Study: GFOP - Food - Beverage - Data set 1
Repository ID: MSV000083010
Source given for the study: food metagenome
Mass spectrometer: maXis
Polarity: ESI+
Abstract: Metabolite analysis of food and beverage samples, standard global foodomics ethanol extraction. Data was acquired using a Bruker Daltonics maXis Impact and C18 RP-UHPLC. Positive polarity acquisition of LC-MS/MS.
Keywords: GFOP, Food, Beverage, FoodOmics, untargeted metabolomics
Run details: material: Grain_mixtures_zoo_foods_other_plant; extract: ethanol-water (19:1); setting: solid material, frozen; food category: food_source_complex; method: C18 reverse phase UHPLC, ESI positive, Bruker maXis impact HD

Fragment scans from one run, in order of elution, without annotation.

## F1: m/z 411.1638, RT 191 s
mz,intensity
409.183,22
411.163,100

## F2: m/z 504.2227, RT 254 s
mz,intensity
107.050,55
139.039,43
165.018,68
255.067,48
263.127,24
283.060,96
289.108,41
301.071,91
379.152,25
407.149,100
408.153,23
425.158,85
426.164,27
443.166,19

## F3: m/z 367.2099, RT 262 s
mz,intensity
122.096,9
134.096,7
159.090,5
246.183,7
264.194,23
288.207,6
306.220,6
323.249,13
349.192,6
365.191,10
367.208,100

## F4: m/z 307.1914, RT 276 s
mz,intensity
138.127,5
180.083,5
205.074,6
206.084,29
207.090,8
234.074,5
235.084,6
263.033,4
263.081,100
264.085,14
264.229,6
281.089,12
291.076,4
292.227,22

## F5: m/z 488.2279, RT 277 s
mz,intensity
147.044,44
165.018,69
166.021,9
183.028,18
271.096,14
285.075,100
286.078,21
289.107,59
290.110,11
307.116,33
308.121,8
391.156,13
409.164,14
427.175,25

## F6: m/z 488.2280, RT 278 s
mz,intensity
147.044,51
165.018,87
183.028,18
191.033,7
271.097,18
285.076,100
286.081,17
289.107,71
290.110,14
307.118,34
308.120,7
391.156,11
409.164,14
427.175,23

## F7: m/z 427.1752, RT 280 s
mz,intensity
147.042,19
165.019,100
166.018,11
179.032,9
183.031,23
207.023,5
261.117,5
271.098,12
285.076,29
286.076,8
289.107,28
307.117,11
424.243,5
425.245,12

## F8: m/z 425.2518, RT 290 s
mz,intensity
153.019,6
165.018,4
347.048,4
365.047,5
365.193,4
423.233,37
425.252,100

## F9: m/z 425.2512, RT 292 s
mz,intensity
285.079,3
422.297,4
423.234,29
423.284,4
425.251,100

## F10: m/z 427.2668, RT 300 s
mz,intensity
147.043,1
149.059,1
165.017,3
377.115,1
425.250,12
427.267,100

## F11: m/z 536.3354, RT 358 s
mz,intensity
86.098,5
104.108,15
107.089,3
124.999,6
137.099,4
184.073,100
185.078,8
333.201,4
516.305,3
518.324,4
519.333,4
534.272,3
534.323,19
536.335,5

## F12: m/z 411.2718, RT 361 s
mz,intensity
281.141,7
351.174,10
409.257,100
411.271,49
